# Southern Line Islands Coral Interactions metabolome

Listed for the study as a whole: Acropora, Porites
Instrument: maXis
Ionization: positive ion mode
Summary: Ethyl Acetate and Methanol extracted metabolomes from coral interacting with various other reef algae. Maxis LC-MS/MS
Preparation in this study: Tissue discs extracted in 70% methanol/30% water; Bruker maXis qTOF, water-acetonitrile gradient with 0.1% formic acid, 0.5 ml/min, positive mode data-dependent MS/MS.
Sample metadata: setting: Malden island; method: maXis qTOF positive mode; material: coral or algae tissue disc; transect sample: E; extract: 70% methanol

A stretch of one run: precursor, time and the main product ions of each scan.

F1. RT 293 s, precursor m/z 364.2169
Mz = [234.184,235.192,364.214,240.026,118.086,235.161,216.074,132.011,281.078,316.888,329.879,131.034,172.936,196.978,212.122,238.890,318.193,228.900,259.192,207.151,236.206,301.912,126.058,140.138,181.064,209.072,226.177,218.085]
I = [100,96,88,25,25,24,23,23,22,22,21,20,19,19,19,19,19,19,18,18,18,18,17,17,17,17,16,16]

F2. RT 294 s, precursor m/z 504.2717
Mz = [330.882,329.984,237.112,176.001,380.835,406.877,186.107,437.191,381.815,151.088,501.392,216.053,340.927,361.216,438.394,473.020,293.131,390.910,423.914,287.019,335.113,375.282,366.878,406.946,215.086,391.040,444.823,446.903]
I = [100,88,86,84,84,84,82,82,79,77,77,73,70,70,66,64,62,62,62,59,59,59,57,55,54,54,54,52]

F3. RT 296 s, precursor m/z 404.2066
Mz = [301.135,302.137,283.120,299.896,95.012,181.123,340.839,346.033,351.258,230.935,145.103,260.919,261.153,231.053,301.104,310.360,348.860,315.006,175.099,176.815,357.872,244.895,246.946,273.242,189.040,221.079,207.051,222.122]
I = [100,45,36,29,27,27,27,27,26,25,25,25,24,24,24,24,24,23,23,23,23,22,22,22,21,21,21,21]

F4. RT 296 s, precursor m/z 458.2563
Mz = [355.177,414.842,357.197,439.358,373.684,248.086,323.026,229.090,262.100,353.922,197.054,287.223,273.176,376.872,271.016,414.269,260.087,287.188,331.853,237.137,353.275,218.159,399.166,162.145,428.281,211.080,413.169,455.167]
I = [100,66,59,56,51,50,50,49,47,46,45,45,43,43,42,42,41,41,41,40,39,38,38,37,37,36,36,36]

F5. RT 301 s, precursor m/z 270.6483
Mz = [244.131,174.986,144.048,210.101,237.024,192.137,214.116,110.931,141.054,212.009,163.069,193.937,195.125,231.137,235.126,223.117,243.729,246.056,135.086,147.115,238.113,254.214,183.060,107.087,148.121,193.051,214.078]
I = [100,65,60,57,54,53,53,50,50,50,48,48,48,48,48,47,47,47,46,45,45,43,42,41,41,41,41]

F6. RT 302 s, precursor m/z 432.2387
Mz = [329.169,158.082,388.234,359.211,171.031,179.150,105.071,135.049,389.410,319.246,240.141,134.110,331.170,149.133,209.139,244.893,163.146,233.071,286.912,301.132,128.035,184.125,251.121,159.116,223.114,313.246,127.037,227.140]
I = [100,43,39,31,31,31,30,29,28,27,27,26,26,26,26,25,24,24,24,24,23,23,23,23,23,23,22,22]

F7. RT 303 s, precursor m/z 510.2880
Mz = [510.289,417.856,177.115,332.869,140.063,466.172,498.257,487.814,493.056,138.968,344.842,216.924,222.900,348.373,129.100,474.260,105.033,274.864,454.234,133.100,301.142,362.163,183.074,472.186,149.091,238.906,342.842,220.929]
I = [100,80,64,63,58,56,55,52,52,51,49,45,44,43,42,42,40,40,40,38,38,37,36,36,35,35,34,33]

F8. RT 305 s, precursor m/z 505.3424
Mz = [278.153,440.828,355.827,460.320,257.791,272.884,408.803,451.227,164.925,273.190,103.056,503.468,235.134,304.908,303.148,261.048,292.913,412.284,503.296,341.969,486.250,341.134,503.330,266.176,287.104,411.209,243.130,421.006]
I = [100,100,98,90,86,86,86,85,83,81,76,75,73,71,68,66,66,64,64,63,63,59,59,56,56,56,54,54]

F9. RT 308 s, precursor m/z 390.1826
Mz = [370.072,323.870,199.154,334.239,260.192,219.180,253.732,279.116,157.056,346.910,107.033,191.057,313.231,167.030,240.137,281.091,364.218,177.109,235.094,338.111,365.058,373.245,311.220,312.386,98.058,333.242,244.836,332.719]
I = [100,90,89,87,86,84,79,77,71,71,69,69,69,68,66,66,66,65,65,65,65,65,63,63,61,61,60,60]

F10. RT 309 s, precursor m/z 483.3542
Mz = [412.283,319.240,430.293,337.250,213.167,413.280,158.077,320.243,449.317,117.093,228.151,386.194,241.190,404.832,151.080,227.137,134.026,147.122,191.142,133.101,139.002,206.070,277.187,159.113,241.162,421.029,173.132,208.143]
I = [100,54,46,43,42,37,33,28,22,22,21,20,20,20,19,19,18,18,18,18,18,18,18,18,18,18,17,17]

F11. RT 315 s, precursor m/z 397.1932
Mz = [144.066,339.179,331.353,62.017,267.164,318.882,146.074,281.897,307.232,320.986,280.338,314.875,330.144,243.111,353.223,386.308,355.245,336.043,186.118,227.100,330.364,338.181,248.032,383.345,280.092,397.196,313.870,395.425]
I = [100,41,35,34,33,33,31,30,30,30,30,29,28,27,27,27,27,26,26,26,26,26,25,25,24,24,24,24]

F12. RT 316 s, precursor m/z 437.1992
Mz = [437.193,303.117,393.335,290.903,385.937,219.077,323.162,367.100,329.880,167.066,331.172,266.186,250.172,279.153,394.172,209.090,240.153,263.068,359.369,362.909,251.906,222.909,407.175,176.033,190.900,261.028,329.165,387.891]
I = [100,17,15,15,14,14,13,13,12,12,12,11,11,11,11,11,11,10,10,10,10,10,10,9,9,9,9,9]

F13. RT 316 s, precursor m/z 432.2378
Mz = [329.167,330.169,388.242,301.169,286.160,120.842,289.913,135.107,207.171,204.066,301.142,74.084,173.096,189.136,311.155,415.718,177.051,217.044,233.154,276.172,347.868,246.190,335.223,244.952,274.163,120.086,131.089,141.045]
I = [100,42,38,37,21,18,18,18,18,17,17,17,17,17,16,16,16,16,16,16,16,15,15,15,15,14,14,14]

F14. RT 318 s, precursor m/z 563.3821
Mz = [563.376,239.869,193.120,357.169,201.078,337.138,289.107,489.225,371.026,381.212,435.126,337.179,256.976,431.161,383.934,422.968,350.162,202.050,354.125,407.665,466.915,514.771,557.558,275.217,170.074,317.129,352.008,363.211]
I = [100,44,43,43,40,39,36,35,33,33,32,31,30,30,29,29,29,28,28,28,28,28,27,26,25,25,25,25]

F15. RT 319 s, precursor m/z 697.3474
Mz = [437.200,537.795,695.319,499.082,532.211,206.124,519.718,578.844,209.069,497.128,480.390,597.354,215.060,550.446,553.504,193.156,441.187,686.901,427.260,602.892,257.033,657.010,552.119,644.384,684.848,189.073,490.868,545.270]
I = [100,90,90,84,81,75,74,71,68,68,67,67,65,65,65,62,59,59,58,57,54,52,51,51,49,48,48,46]

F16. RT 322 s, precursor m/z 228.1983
Mz = [171.103,127.034,201.081,129.068,143.047,131.048,184.201,153.015,170.835,222.039,115.020,162.042,107.046,128.042,172.055,156.080,148.084,195.985,174.990,130.079,186.096,116.975,118.946,156.977,145.101,149.950,220.095,167.033]
I = [100,94,82,61,61,58,58,57,57,57,55,54,53,53,53,52,51,51,49,48,48,47,46,46,45,45,45,43]

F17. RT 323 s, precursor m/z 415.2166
Mz = [119.085,133.063,247.860,333.977,97.070,119.117,230.938,322.697,120.089,218.191,149.028,177.106,109.067,331.842,412.283,102.055,223.013,138.916,328.854,134.068,358.965,117.065,136.085,360.211,91.077,132.943,189.007,121.070]
I = [100,52,42,42,41,39,36,35,35,34,33,33,33,32,32,31,31,31,31,30,30,29,29,29,28,28,28,27]

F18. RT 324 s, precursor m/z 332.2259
Mz = [234.186,208.099,188.037,115.075,160.026,177.133,195.091,117.070,167.015,172.115,191.104,157.017,178.125,248.930,261.195,113.073,121.107,123.074,222.107,235.189,150.097,196.097,302.218,201.086,203.138,223.150,202.123,314.875]
I = [100,70,65,63,61,58,55,53,53,53,53,52,52,51,51,48,48,47,46,46,45,45,45,43,43,43,42,42]

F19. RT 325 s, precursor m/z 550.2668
Mz = [98.059,144.073,170.079,435.952,193.076,437.196,275.218,318.215,389.197,179.042,221.124,429.345,438.199,249.074,261.028,241.172,377.108,360.196,334.818,341.755,342.407,354.975,363.182,405.194,412.797,135.079,340.182,315.250]
I = [100,86,72,62,57,56,55,52,52,49,49,49,46,45,45,44,44,43,42,41,41,41,41,41,41,40,40,39]

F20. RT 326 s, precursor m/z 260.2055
Mz = [136.076,216.941,105.033,228.874,218.951,137.060,110.061,182.092,234.956,209.064,192.137,212.919,235.965,178.926,161.093,164.968,56.058,111.013,149.089,150.094,135.081,151.095,136.920,236.932,163.019,120.958,138.035,128.076]
I = [100,72,40,38,38,36,31,31,31,30,28,28,27,27,26,26,25,25,25,24,23,23,23,23,22,20,20,20]

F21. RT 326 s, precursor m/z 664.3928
Mz = [437.195,438.197,508.989,531.463,408.964,434.159,398.244,250.181,476.312,135.056,501.250,597.763,549.228,468.116,472.194,644.248,499.834,271.141,357.015,609.371,524.817,331.215,387.146,430.732,441.045,247.093,398.320,571.784]
I = [100,30,16,15,14,14,13,12,12,10,10,10,10,9,9,9,8,8,8,8,7,7,7,7,7,7,7,7]

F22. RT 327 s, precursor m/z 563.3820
Mz = [563.378,250.184,145.060,276.139,437.198,265.131,337.120,322.987,318.009,342.178,426.792,209.104,355.006,386.817,427.310,261.073,344.986,266.156,561.364,283.024,370.199,493.204,154.046,235.115,255.193,459.791,359.116,132.987]
I = [100,59,51,48,47,43,40,40,39,37,33,33,33,33,33,32,32,31,31,30,30,30,29,29,29,29,29,27]

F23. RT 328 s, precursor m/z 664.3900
Mz = [437.192,438.197,438.283,527.566,439.207,394.967,511.282,219.089,597.997,523.851,289.165,453.174,540.592,582.221,582.701,286.969,377.240,379.168,238.100,556.168,535.794,550.895,619.222,494.934,630.371,163.062,399.811,520.817]
I = [100,39,21,21,21,16,16,16,16,15,15,15,14,14,14,14,14,14,14,14,13,13,13,12,12,12,12,12]

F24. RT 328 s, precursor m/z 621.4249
Mz = [137.060,433.351,394.836,437.450,444.165,478.782,397.447,241.098,379.431,250.191,164.925,438.199,613.890,534.188,355.144,599.375,605.270,484.789,559.279,496.184,561.239,417.928,619.331,505.761,382.998,561.272,279.110,437.192]
I = [100,92,88,86,85,81,80,73,73,71,69,66,66,64,61,58,58,56,56,54,54,53,53,51,47,47,46,46]

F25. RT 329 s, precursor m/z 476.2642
Mz = [373.193,355.185,374.205,127.034,356.192,432.270,292.896,113.016,361.338,432.320,435.279,143.040,345.230,251.086,300.866,420.369,241.080,255.890,207.094,345.195,193.079,347.197,400.006,474.234,323.112,433.266,174.991,327.189]
I = [100,89,63,63,61,60,40,39,39,39,39,38,38,37,37,37,36,36,34,34,34,34,34,34,33,33,32,32]

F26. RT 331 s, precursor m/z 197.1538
Mz = [120.952,138.954,122.951,105.025,106.070,174.985,122.048,119.022,128.071,117.937,150.988,48.910,156.961,139.002,137.085,175.167,157.074]
I = [100,81,66,45,42,40,37,35,34,34,33,31,31,24,18,15,10]

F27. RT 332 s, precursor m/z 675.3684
Mz = [437.192,149.133,149.096,241.198,239.183,259.207,491.975,173.137,127.039,207.142,189.122,201.168,175.146,200.147,163.058,177.157,273.156,138.065,159.113,438.257,119.081,123.124,145.048,262.158,278.226,352.243,515.750,118.922]
I = [100,41,39,39,37,32,26,26,23,23,21,21,21,21,20,20,20,19,19,19,19,19,19,19,19,19,19,18]

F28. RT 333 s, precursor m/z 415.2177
Mz = [119.086,120.089,103.054,370.191,245.132,237.103,228.064,155.065,331.367,94.903,133.062,217.164,142.041,135.080,230.947,327.207,233.072,148.936,123.081,247.040,270.119,109.027,135.116,176.038,177.128,309.852,180.981,295.915]
I = [100,22,18,17,15,14,13,13,12,12,12,12,12,11,11,11,11,11,10,10,10,10,10,10,9,9,9,9]

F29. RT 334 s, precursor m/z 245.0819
Mz = [119.086,105.070,121.066,165.905,133.106,127.104,234.951,122.055,159.061,111.034,182.992,133.065,160.024,146.062,183.073,158.121,107.085,127.167,207.077,121.085,149.062,187.100,211.060,166.072,226.996,134.966,161.978,231.101]
I = [100,84,66,56,54,51,51,50,50,49,48,47,47,46,46,44,41,41,41,40,39,36,36,34,33,32,32,32]

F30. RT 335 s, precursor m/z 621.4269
Mz = [621.419,449.685,146.095,338.093,402.837,508.962,475.777,339.995,340.197,321.040,244.201,319.224,380.199,475.981,133.099,462.945,164.917,437.201,477.133,481.783,335.124,471.865,518.870,359.233,613.263,488.780,379.132,407.095]
I = [100,17,14,12,12,11,11,11,11,10,10,10,10,10,10,9,9,8,8,8,8,8,8,8,8,7,7,7]
